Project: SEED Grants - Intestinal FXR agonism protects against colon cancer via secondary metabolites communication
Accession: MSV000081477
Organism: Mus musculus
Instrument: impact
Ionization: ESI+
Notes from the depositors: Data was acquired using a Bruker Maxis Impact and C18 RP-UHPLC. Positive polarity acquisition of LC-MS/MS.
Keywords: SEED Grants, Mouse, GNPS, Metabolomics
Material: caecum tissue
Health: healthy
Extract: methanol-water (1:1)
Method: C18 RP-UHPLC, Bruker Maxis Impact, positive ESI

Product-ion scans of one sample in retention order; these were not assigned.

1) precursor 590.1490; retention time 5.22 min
> 197.114 -- 4
> 472.130 -- 3
> 529.143 -- 3
> 531.138 -- 48
> 532.141 -- 15
> 533.148 -- 4
> 588.154 -- 6
> 590.150 -- 100

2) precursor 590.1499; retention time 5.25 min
> 472.123 -- 3
> 529.143 -- 3
> 531.136 -- 47
> 532.140 -- 16
> 533.141 -- 3
> 588.151 -- 5
> 590.148 -- 100

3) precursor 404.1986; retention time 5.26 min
> 91.052 -- 4
> 93.069 -- 19
> 99.043 -- 3
> 103.051 -- 4
> 105.068 -- 100
> 106.071 -- 8
> 111.044 -- 7
> 119.047 -- 4
> 121.063 -- 87
> 122.066 -- 8
> 129.052 -- 9
> 147.062 -- 6
> 267.117 -- 3

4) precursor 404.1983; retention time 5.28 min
> 85.027 -- 4
> 91.054 -- 4
> 93.069 -- 27
> 99.045 -- 3
> 103.051 -- 5
> 105.068 -- 100
> 106.071 -- 11
> 111.043 -- 10
> 119.048 -- 4
> 121.062 -- 92
> 122.066 -- 8
> 129.051 -- 10
> 131.084 -- 3
> 143.082 -- 3
> 147.061 -- 6

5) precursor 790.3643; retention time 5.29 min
> 105.068 -- 83
> 110.070 -- 4
> 111.043 -- 6
> 119.044 -- 4
> 121.062 -- 47
> 129.051 -- 18
> 129.100 -- 4
> 147.063 -- 18
> 267.118 -- 39
> 268.120 -- 9
> 281.097 -- 5
> 369.160 -- 3
> 387.173 -- 100
> 388.178 -- 25
> 389.172 -- 3
> 401.217 -- 4
> 409.155 -- 37
> 410.155 -- 8

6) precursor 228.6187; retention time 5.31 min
> 91.056 -- 9
> 106.065 -- 3
> 119.084 -- 4
> 129.031 -- 6
> 145.049 -- 5
> 153.069 -- 4
> 163.062 -- 5
> 165.072 -- 5
> 166.075 -- 48
> 167.072 -- 7
> 167.095 -- 3
> 172.093 -- 3
> 174.055 -- 8
> 180.079 -- 8
> 181.082 -- 7
> 182.094 -- 14
> 183.099 -- 100
> 183.138 -- 4
> 184.103 -- 22
> 199.072 -- 28

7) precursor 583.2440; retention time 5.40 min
> 155.078 -- 8
> 194.120 -- 9
> 197.114 -- 10
> 210.121 -- 22
> 211.128 -- 94
> 251.114 -- 10
> 252.122 -- 12
> 280.139 -- 22
> 296.131 -- 8
> 304.116 -- 33
> 319.126 -- 13
> 320.118 -- 7
> 342.168 -- 9
> 343.124 -- 8
> 345.169 -- 8
> 366.153 -- 9
> 374.142 -- 11
> 375.141 -- 9
> 402.172 -- 28
> 403.173 -- 21
> 442.191 -- 7
> 449.249 -- 9
> 453.250 -- 8
> 555.244 -- 9
> 566.240 -- 14
> 568.226 -- 20
> 581.364 -- 8
> 583.249 -- 100

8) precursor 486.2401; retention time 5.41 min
> 146.058 -- 9
> 198.086 -- 10
> 212.103 -- 6
> 213.109 -- 100
> 214.113 -- 13
> 274.139 -- 9

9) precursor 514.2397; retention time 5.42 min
> 99.042 -- 4
> 149.109 -- 4
> 161.097 -- 4
> 182.090 -- 8
> 183.099 -- 30
> 184.084 -- 9
> 187.095 -- 4
> 196.107 -- 11
> 197.116 -- 5
> 199.098 -- 6
> 210.127 -- 4
> 211.129 -- 36
> 212.131 -- 5
> 224.102 -- 20
> 225.110 -- 100
> 226.114 -- 15
> 227.125 -- 5
> 229.147 -- 4
> 230.194 -- 4
> 257.141 -- 4
> 267.062 -- 4
> 306.979 -- 6
> 360.223 -- 4
> 368.686 -- 5
> 411.311 -- 4
> 486.688 -- 5
> 497.314 -- 5
> 499.290 -- 4

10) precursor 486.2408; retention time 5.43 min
> 146.058 -- 9
> 164.068 -- 3
> 185.118 -- 3
> 198.086 -- 12
> 212.103 -- 6
> 213.110 -- 100
> 214.113 -- 12
> 256.128 -- 4
> 274.139 -- 7

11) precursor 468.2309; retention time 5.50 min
> 183.098 -- 9
> 196.107 -- 11
> 197.114 -- 100
> 198.118 -- 17

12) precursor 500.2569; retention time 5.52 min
> 177.072 -- 5
> 196.109 -- 5
> 197.115 -- 63
> 198.121 -- 6
> 210.124 -- 4
> 211.130 -- 100
> 212.134 -- 28
> 213.140 -- 4
> 358.162 -- 4
> 374.189 -- 18
> 375.192 -- 4
> 387.161 -- 7
> 402.187 -- 5
> 437.296 -- 3
> 500.255 -- 45

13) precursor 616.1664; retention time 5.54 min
> 498.143 -- 3
> 555.161 -- 2
> 557.154 -- 42
> 558.156 -- 15
> 559.159 -- 3
> 614.172 -- 7
> 616.165 -- 100

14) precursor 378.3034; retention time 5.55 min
> 95.059 -- 7
> 119.063 -- 4
> 135.082 -- 3
> 303.280 -- 5
> 305.289 -- 100
> 305.339 -- 3
> 306.291 -- 26
> 317.284 -- 4
> 332.300 -- 42
> 333.304 -- 8
> 334.317 -- 19
> 335.312 -- 5
> 378.306 -- 35

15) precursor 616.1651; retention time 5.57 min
> 498.141 -- 3
> 555.157 -- 3
> 557.153 -- 48
> 558.156 -- 17
> 559.159 -- 3
> 614.169 -- 6
> 616.165 -- 100

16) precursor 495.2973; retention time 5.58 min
> 93.068 -- 3
> 119.082 -- 2
> 135.110 -- 2
> 163.107 -- 2
> 165.061 -- 2
> 171.116 -- 2
> 175.147 -- 3
> 177.165 -- 2
> 189.104 -- 2
> 189.128 -- 2
> 204.063 -- 2
> 211.131 -- 3
> 213.161 -- 2
> 234.150 -- 2
> 235.124 -- 2
> 247.240 -- 2
> 307.300 -- 2
> 314.663 -- 3
> 344.121 -- 2
> 373.200 -- 2
> 410.823 -- 2
> 413.227 -- 2
> 431.243 -- 3
> 437.253 -- 3
> 449.248 -- 3
> 451.237 -- 2
> 460.326 -- 2
> 495.299 -- 100

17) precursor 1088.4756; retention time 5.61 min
> 86.099 -- 7
> 125.067 -- 7
> 127.058 -- 6
> 129.100 -- 18
> 136.074 -- 9
> 157.130 -- 8
> 159.089 -- 11
> 169.068 -- 6
> 185.087 -- 6
> 187.105 -- 12
> 201.083 -- 6
> 203.107 -- 10
> 225.115 -- 7
> 228.124 -- 8
> 242.147 -- 8
> 243.121 -- 8
> 328.121 -- 7
> 372.211 -- 7
> 583.823 -- 6
> 605.683 -- 6
> 614.173 -- 9
> 615.186 -- 8
> 616.168 -- 100
> 617.172 -- 33
> 618.180 -- 10
> 737.730 -- 7
> 773.368 -- 9
> 999.147 -- 7

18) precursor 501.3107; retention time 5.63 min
> 145.098 -- 4
> 149.095 -- 9
> 159.114 -- 5
> 163.146 -- 4
> 173.130 -- 8
> 175.143 -- 7
> 185.129 -- 9
> 187.144 -- 6
> 197.116 -- 5
> 199.146 -- 7
> 207.138 -- 3
> 211.089 -- 5
> 211.130 -- 7
> 212.101 -- 26
> 212.138 -- 4
> 213.107 -- 7
> 215.138 -- 4
> 226.118 -- 7
> 227.125 -- 100
> 228.128 -- 25
> 229.134 -- 4
> 233.147 -- 9
> 237.142 -- 4
> 274.138 -- 8
> 437.299 -- 7
> 449.248 -- 4
> 455.311 -- 9
> 483.298 -- 7

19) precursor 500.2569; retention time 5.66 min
> 211.096 -- 3
> 212.102 -- 29
> 213.106 -- 5
> 226.117 -- 5
> 227.125 -- 100
> 228.128 -- 12
> 274.138 -- 6
> 500.257 -- 17

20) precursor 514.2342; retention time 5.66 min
> 105.077 -- 5
> 132.084 -- 3
> 163.079 -- 5
> 169.100 -- 4
> 170.107 -- 4
> 175.031 -- 3
> 190.166 -- 4
> 198.089 -- 3
> 199.094 -- 75
> 200.094 -- 20
> 211.131 -- 6
> 241.103 -- 100
> 242.107 -- 16
> 259.081 -- 4
> 296.932 -- 3
> 324.087 -- 4
> 327.121 -- 4
> 341.173 -- 4
> 351.186 -- 4
> 373.069 -- 3
> 386.165 -- 4
> 394.299 -- 3
> 416.282 -- 4
> 425.122 -- 4
> 461.163 -- 4
> 483.298 -- 4
> 495.294 -- 6
> 512.219 -- 3

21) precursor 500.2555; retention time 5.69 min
> 149.128 -- 7
> 161.128 -- 5
> 173.134 -- 4
> 175.146 -- 5
> 189.128 -- 5
> 189.162 -- 9
> 197.113 -- 5
> 199.145 -- 7
> 203.139 -- 7
> 211.097 -- 6
> 211.133 -- 14
> 212.099 -- 25
> 213.103 -- 5
> 217.167 -- 4
> 221.148 -- 6
> 226.117 -- 8
> 227.125 -- 100
> 228.127 -- 19
> 233.152 -- 5
> 245.147 -- 4
> 247.128 -- 4
> 274.134 -- 8
> 292.154 -- 4
> 341.197 -- 4
> 419.283 -- 4
> 437.298 -- 4
> 470.243 -- 5
> 500.259 -- 18

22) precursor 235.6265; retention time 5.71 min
> 146.055 -- 3
> 147.042 -- 5
> 163.057 -- 4
> 165.073 -- 3
> 166.073 -- 8
> 167.072 -- 3
> 168.083 -- 3
> 181.083 -- 8
> 182.090 -- 11
> 183.098 -- 100
> 184.103 -- 20
> 197.114 -- 33
> 198.119 -- 8

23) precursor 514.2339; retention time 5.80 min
> 83.082 -- 4
> 111.082 -- 3
> 130.080 -- 3
> 146.059 -- 8
> 148.071 -- 11
> 159.110 -- 4
> 164.068 -- 12
> 183.099 -- 19
> 184.084 -- 5
> 189.161 -- 4
> 191.144 -- 3
> 197.119 -- 4
> 199.094 -- 17
> 200.098 -- 3
> 224.100 -- 7
> 225.109 -- 100
> 226.111 -- 15
> 241.104 -- 31
> 241.194 -- 3
> 242.113 -- 5
> 246.001 -- 4
> 274.138 -- 33
> 275.139 -- 4
> 335.229 -- 5
> 398.142 -- 3
> 448.271 -- 3
> 454.311 -- 5
> 512.337 -- 11

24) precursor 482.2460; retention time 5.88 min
> 115.059 -- 5
> 135.077 -- 6
> 140.068 -- 16
> 149.093 -- 9
> 151.109 -- 6
> 184.085 -- 5
> 189.161 -- 6
> 196.106 -- 8
> 197.113 -- 100
> 198.118 -- 13
> 199.118 -- 6
> 200.149 -- 6
> 211.095 -- 30
> 211.128 -- 55
> 212.136 -- 15
> 236.147 -- 6
> 247.081 -- 7
> 341.192 -- 7
> 357.207 -- 6
> 357.258 -- 6
> 359.188 -- 6
> 369.189 -- 9
> 376.243 -- 6
> 430.315 -- 6
> 438.210 -- 8
> 444.139 -- 7
> 448.858 -- 7
> 482.249 -- 40

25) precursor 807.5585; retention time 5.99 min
> 128.078 -- 4
> 129.095 -- 4
> 136.077 -- 4
> 137.134 -- 3
> 149.135 -- 3
> 189.112 -- 3
> 201.119 -- 4
> 205.190 -- 7
> 229.139 -- 5
> 241.134 -- 3
> 261.177 -- 4
> 279.123 -- 4
> 336.216 -- 4
> 359.212 -- 3
> 379.142 -- 4
> 381.190 -- 8
> 393.338 -- 4
> 413.259 -- 100
> 414.262 -- 33
> 414.337 -- 5
> 415.272 -- 61
> 416.280 -- 25
> 417.231 -- 4
> 423.234 -- 4
> 433.285 -- 18
> 434.302 -- 7
> 439.354 -- 3
> 728.572 -- 4

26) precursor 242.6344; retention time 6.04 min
> 163.058 -- 5
> 182.090 -- 7
> 196.109 -- 10
> 197.115 -- 100
> 198.118 -- 23
> 211.126 -- 4
> 212.137 -- 4

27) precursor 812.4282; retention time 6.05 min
> 135.112 -- 12
> 137.130 -- 10
> 141.013 -- 5
> 149.129 -- 12
> 177.161 -- 9
> 189.161 -- 20
> 191.176 -- 31
> 192.178 -- 8
> 201.158 -- 20
> 203.176 -- 32
> 205.191 -- 51
> 206.196 -- 7
> 211.130 -- 5
> 215.175 -- 10
> 231.205 -- 5
> 235.165 -- 9
> 247.166 -- 38
> 249.179 -- 10
> 261.182 -- 20
> 262.185 -- 5
> 333.195 -- 5
> 341.240 -- 6
> 377.030 -- 6
> 393.341 -- 14
> 394.354 -- 5
> 421.331 -- 5
> 439.350 -- 100
> 440.350 -- 37

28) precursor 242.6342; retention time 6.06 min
> 147.040 -- 4
> 163.059 -- 4
> 183.100 -- 4
> 196.109 -- 12
> 197.115 -- 100
> 198.116 -- 14
> 211.128 -- 7

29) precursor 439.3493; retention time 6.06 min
> 107.082 -- 16
> 109.099 -- 22
> 121.098 -- 26
> 123.114 -- 15
> 130.080 -- 12
> 133.099 -- 17
> 135.114 -- 37
> 136.072 -- 15
> 145.099 -- 20
> 147.115 -- 22
> 149.129 -- 55
> 155.011 -- 14
> 163.147 -- 17
> 165.051 -- 29
> 173.132 -- 15
> 187.144 -- 21
> 189.161 -- 58
> 191.173 -- 25
> 201.159 -- 46
> 202.166 -- 14
> 203.176 -- 100
> 204.179 -- 19
> 205.193 -- 27
> 213.159 -- 15
> 215.179 -- 14
> 231.207 -- 13
> 261.181 -- 15
> 299.254 -- 69

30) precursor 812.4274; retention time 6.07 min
> 109.098 -- 11
> 135.114 -- 7
> 147.118 -- 6
> 149.129 -- 9
> 177.161 -- 9
> 189.161 -- 12
> 191.175 -- 36
> 197.114 -- 8
> 201.162 -- 16
> 203.176 -- 19
> 204.179 -- 4
> 205.191 -- 49
> 206.194 -- 8
> 215.174 -- 6
> 217.190 -- 6
> 235.163 -- 7
> 241.192 -- 5
> 245.026 -- 7
> 247.162 -- 19
> 249.179 -- 11
> 261.180 -- 16
> 262.188 -- 6
> 289.212 -- 8
> 377.022 -- 13
> 393.343 -- 13
> 439.347 -- 100
> 440.352 -- 27
> 441.352 -- 8

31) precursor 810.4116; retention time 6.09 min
> 137.131 -- 12
> 147.112 -- 9
> 149.131 -- 17
> 177.160 -- 18
> 179.176 -- 13
> 189.157 -- 23
> 190.161 -- 11
> 191.176 -- 50
> 192.183 -- 10
> 201.161 -- 15
> 203.176 -- 39
> 204.184 -- 16
> 205.192 -- 76
> 206.195 -- 9
> 207.170 -- 7
> 215.173 -- 8
> 217.187 -- 13
> 235.165 -- 23
> 247.166 -- 45
> 249.177 -- 10
> 261.180 -- 31
> 262.184 -- 10
> 289.208 -- 10
> 303.225 -- 7
> 315.227 -- 8
> 393.343 -- 20
> 439.348 -- 100
> 440.355 -- 34

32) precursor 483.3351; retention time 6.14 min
> 196.110 -- 4
> 197.115 -- 49
> 198.117 -- 7
> 210.125 -- 6
> 211.099 -- 2
> 211.130 -- 44
> 212.133 -- 9
> 469.239 -- 2
> 483.336 -- 100

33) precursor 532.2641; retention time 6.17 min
> 197.115 -- 29
> 198.120 -- 3
> 210.125 -- 6
> 211.130 -- 100
> 212.134 -- 16
> 440.272 -- 13
> 532.264 -- 4

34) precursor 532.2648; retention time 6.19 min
> 196.110 -- 6
> 197.114 -- 35
> 198.120 -- 5
> 210.124 -- 10
> 211.130 -- 100
> 212.134 -- 14
> 440.271 -- 10
> 484.262 -- 3

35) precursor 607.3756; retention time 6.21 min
> 121.063 -- 7
> 121.100 -- 6
> 135.077 -- 8
> 139.074 -- 5
> 145.060 -- 6
> 165.051 -- 5
> 167.069 -- 19
> 173.095 -- 7
> 179.065 -- 5
> 181.045 -- 5
> 183.078 -- 7
> 187.073 -- 6
> 193.191 -- 11
> 195.058 -- 13
> 196.066 -- 9
> 197.076 -- 17
> 198.077 -- 6
> 201.086 -- 16
> 211.072 -- 10
> 211.130 -- 8
> 219.102 -- 5
> 229.082 -- 100
> 230.089 -- 13
> 247.093 -- 44
> 265.103 -- 27
> 266.106 -- 7
> 283.112 -- 10
> 289.249 -- 10

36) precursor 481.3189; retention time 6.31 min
> 140.068 -- 6
> 150.094 -- 2
> 167.124 -- 2
> 170.944 -- 3
> 176.019 -- 3
> 195.134 -- 2
> 196.098 -- 2
> 197.118 -- 13
> 199.147 -- 2
> 211.096 -- 4
> 211.130 -- 12
> 212.135 -- 3
> 227.101 -- 3
> 251.157 -- 2
> 267.121 -- 3
> 285.156 -- 2
> 299.980 -- 3
> 315.893 -- 2
> 325.266 -- 3
> 342.083 -- 2
> 367.215 -- 3
> 395.209 -- 3
> 456.272 -- 2
> 463.282 -- 3
> 463.310 -- 4
> 466.223 -- 3
> 479.322 -- 3
> 481.321 -- 100

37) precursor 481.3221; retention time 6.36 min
> 109.090 -- 3
> 119.088 -- 3
> 123.068 -- 3
> 128.107 -- 6
> 149.094 -- 4
> 151.032 -- 3
> 164.095 -- 3
> 197.116 -- 12
> 211.133 -- 9
> 222.922 -- 3
> 230.994 -- 4
> 244.124 -- 3
> 263.259 -- 4
> 291.893 -- 3
> 311.925 -- 4
> 320.284 -- 4
> 321.297 -- 5
> 322.296 -- 4
> 370.139 -- 3
> 373.201 -- 3
> 391.992 -- 3
> 436.344 -- 4
> 463.320 -- 5
> 465.362 -- 5
> 478.423 -- 5
> 479.302 -- 30
> 479.434 -- 6
> 481.319 -- 100

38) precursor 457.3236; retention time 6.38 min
> 95.087 -- 26
> 105.069 -- 20
> 109.099 -- 21
> 119.082 -- 24
> 133.098 -- 42
> 145.100 -- 29
> 147.114 -- 36
> 149.093 -- 100
> 149.130 -- 19
> 157.099 -- 21
> 159.115 -- 28
> 161.130 -- 44
> 171.113 -- 27
> 173.131 -- 36
> 175.146 -- 47
> 177.160 -- 26
> 185.129 -- 56
> 187.145 -- 39
> 189.160 -- 45
> 193.154 -- 22
> 199.144 -- 35
> 201.159 -- 23
> 231.135 -- 46
> 233.151 -- 27
> 245.152 -- 21
> 393.306 -- 20
> 411.317 -- 24
> 439.314 -- 44

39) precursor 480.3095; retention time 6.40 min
> 153.064 -- 19
> 160.020 -- 18
> 164.999 -- 23
> 177.053 -- 20
> 184.064 -- 19
> 197.117 -- 33
> 199.094 -- 17
> 199.176 -- 21
> 201.128 -- 16
> 204.953 -- 17
> 207.101 -- 20
> 211.129 -- 51
> 215.185 -- 21
> 221.129 -- 18
> 227.162 -- 16
> 281.298 -- 19
> 296.284 -- 19
> 316.808 -- 17
> 321.166 -- 18
> 325.268 -- 61
> 337.100 -- 18
> 441.208 -- 19
> 451.193 -- 19
> 465.351 -- 23
> 466.084 -- 17
> 477.308 -- 18
> 478.427 -- 17
> 480.307 -- 100

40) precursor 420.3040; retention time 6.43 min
> 123.042 -- 15
> 131.047 -- 8
> 137.056 -- 19
> 147.040 -- 20
> 149.057 -- 38
> 152.069 -- 12
> 157.062 -- 11
> 161.058 -- 42
> 162.060 -- 8
> 163.074 -- 11
> 164.068 -- 35
> 165.052 -- 14
> 165.071 -- 8
> 175.035 -- 10
> 175.072 -- 28
> 177.086 -- 7
> 189.052 -- 6
> 189.088 -- 7
> 193.046 -- 57
> 195.058 -- 7
> 207.061 -- 7
> 210.072 -- 10
> 241.271 -- 8
> 357.272 -- 19
> 374.299 -- 100
> 375.300 -- 12
> 376.311 -- 28
> 420.303 -- 56

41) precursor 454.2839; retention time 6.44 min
> 98.978 -- 5
> 109.099 -- 7
> 123.116 -- 5
> 147.116 -- 11
> 149.090 -- 4
> 159.042 -- 5
> 161.130 -- 9
> 175.103 -- 5
> 182.101 -- 6
> 183.097 -- 9
> 197.118 -- 5
> 199.162 -- 6
> 212.062 -- 5
> 234.113 -- 4
> 241.185 -- 5
> 243.222 -- 8
> 282.274 -- 31
> 293.226 -- 4
> 313.269 -- 100
> 314.273 -- 38
> 368.327 -- 4
> 378.899 -- 6
> 393.236 -- 5
> 403.326 -- 5
> 417.111 -- 5
> 438.225 -- 5
> 451.334 -- 6
> 452.412 -- 6

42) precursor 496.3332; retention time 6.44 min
> 93.076 -- 7
> 99.988 -- 6
> 103.057 -- 6
> 120.082 -- 6
> 123.117 -- 6
> 125.001 -- 12
> 137.095 -- 7
> 147.082 -- 5
> 155.007 -- 6
> 155.043 -- 5
> 156.065 -- 5
> 159.119 -- 5
> 169.096 -- 5
> 184.070 -- 100
> 197.109 -- 5
> 210.095 -- 5
> 211.095 -- 10
> 211.132 -- 11
> 230.152 -- 6
> 259.081 -- 6
> 263.216 -- 5
> 313.259 -- 14
> 343.157 -- 6
> 353.242 -- 5
> 358.164 -- 6
> 423.833 -- 5
> 437.194 -- 15
> 496.336 -- 11

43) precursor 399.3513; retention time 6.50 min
> 95.081 -- 3
> 296.289 -- 100
> 297.293 -- 22
> 353.194 -- 4
> 382.263 -- 5

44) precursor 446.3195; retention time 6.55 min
> 131.048 -- 6
> 137.056 -- 8
> 139.038 -- 7
> 146.058 -- 7
> 147.043 -- 16
> 149.055 -- 18
> 152.066 -- 4
> 161.056 -- 21
> 162.060 -- 13
> 163.063 -- 5
> 164.066 -- 29
> 165.055 -- 6
> 173.057 -- 43
> 175.034 -- 6
> 175.071 -- 12
> 181.046 -- 9
> 187.070 -- 8
> 189.086 -- 9
> 191.067 -- 7
> 193.047 -- 38
> 194.047 -- 5
> 219.063 -- 6
> 383.293 -- 8
> 384.293 -- 4
> 400.315 -- 100
> 401.316 -- 22
> 402.319 -- 11
> 446.319 -- 92

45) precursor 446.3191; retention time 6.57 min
> 123.043 -- 8
> 131.048 -- 7
> 137.058 -- 7
> 146.058 -- 6
> 147.043 -- 16
> 149.056 -- 17
> 152.068 -- 9
> 161.057 -- 32
> 162.054 -- 9
> 163.074 -- 8
> 164.069 -- 34
> 165.052 -- 15
> 173.057 -- 49
> 175.035 -- 7
> 175.072 -- 22
> 177.052 -- 6
> 187.071 -- 6
> 189.087 -- 9
> 193.047 -- 37
> 201.087 -- 5
> 210.072 -- 7
> 219.060 -- 8
> 252.264 -- 5
> 383.287 -- 8
> 400.313 -- 100
> 401.317 -- 28
> 402.329 -- 9
> 446.319 -- 81

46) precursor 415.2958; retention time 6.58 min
> 97.126 -- 6
> 99.086 -- 9
> 115.037 -- 11
> 126.058 -- 7
> 135.042 -- 8
> 135.113 -- 8
> 167.007 -- 6
> 173.125 -- 8
> 183.100 -- 7
> 198.137 -- 7
> 201.161 -- 7
> 203.034 -- 6
> 203.171 -- 10
> 210.142 -- 6
> 213.086 -- 6
> 215.177 -- 8
> 219.162 -- 8
> 223.021 -- 6
> 244.121 -- 7
> 249.025 -- 6
> 250.928 -- 6
> 271.270 -- 6
> 288.141 -- 7
> 296.191 -- 7
> 311.141 -- 6
> 342.238 -- 7
> 413.361 -- 8
> 415.298 -- 100

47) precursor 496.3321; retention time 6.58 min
> 95.080 -- 4
> 104.105 -- 13
> 124.999 -- 5
> 136.932 -- 3
> 149.093 -- 3
> 165.087 -- 9
> 174.103 -- 3
> 179.054 -- 4
> 184.070 -- 100
> 185.074 -- 5
> 186.073 -- 3
> 211.132 -- 6
> 251.112 -- 3
> 268.085 -- 4
> 308.298 -- 3
> 312.167 -- 3
> 313.271 -- 10
> 345.272 -- 3
> 407.218 -- 3
> 439.364 -- 3
> 442.177 -- 3
> 479.297 -- 6
> 496.328 -- 12

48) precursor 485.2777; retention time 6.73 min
> 95.085 -- 3
> 98.982 -- 9
> 104.107 -- 5
> 124.996 -- 6
> 155.007 -- 9
> 173.018 -- 6
> 184.071 -- 20
> 197.115 -- 31
> 198.120 -- 8
> 239.232 -- 3
> 313.267 -- 100
> 314.272 -- 25
> 482.350 -- 4
> 483.351 -- 4

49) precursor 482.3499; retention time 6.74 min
> 86.097 -- 12
> 87.101 -- 3
> 98.984 -- 9
> 104.106 -- 21
> 110.069 -- 3
> 116.994 -- 3
> 125.001 -- 22
> 155.007 -- 8
> 166.058 -- 6
> 173.018 -- 3
> 181.021 -- 6
> 184.071 -- 58
> 185.077 -- 5
> 195.057 -- 4
> 197.115 -- 30
> 202.170 -- 3
> 211.128 -- 6
> 257.241 -- 3
> 313.267 -- 100
> 327.282 -- 5
> 337.034 -- 3
> 369.190 -- 5
> 479.309 -- 3
> 480.336 -- 8
> 482.351 -- 26

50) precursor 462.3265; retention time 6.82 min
> 125.145 -- 6
> 131.083 -- 18
> 132.066 -- 6
> 135.080 -- 8
> 149.090 -- 12
> 153.090 -- 6
> 159.069 -- 13
> 173.130 -- 6
> 173.160 -- 6
> 177.159 -- 7
> 180.901 -- 6
> 187.112 -- 9
> 189.157 -- 9
> 201.158 -- 8
> 211.150 -- 7
> 216.093 -- 6
> 227.174 -- 6
> 233.079 -- 6
> 273.108 -- 6
> 287.909 -- 6
> 293.087 -- 6
> 301.123 -- 7
> 317.233 -- 6
> 343.216 -- 6
> 423.078 -- 7
> 445.374 -- 6
> 459.332 -- 12
> 462.327 -- 100

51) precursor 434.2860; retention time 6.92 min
> 102.053 -- 8
> 107.016 -- 10
> 120.009 -- 21
> 123.118 -- 7
> 132.045 -- 12
> 133.029 -- 15
> 135.110 -- 8
> 147.115 -- 7
> 150.063 -- 11
> 160.038 -- 12
> 161.130 -- 32
> 179.034 -- 100
> 180.034 -- 9
> 196.061 -- 31
> 199.096 -- 9
> 208.044 -- 6
> 237.217 -- 9
> 239.229 -- 8
> 255.210 -- 29
> 256.261 -- 9
> 273.215 -- 35
> 274.214 -- 7
> 280.255 -- 15
> 313.263 -- 13
> 326.263 -- 54
> 327.267 -- 9
> 358.233 -- 7
> 415.310 -- 6
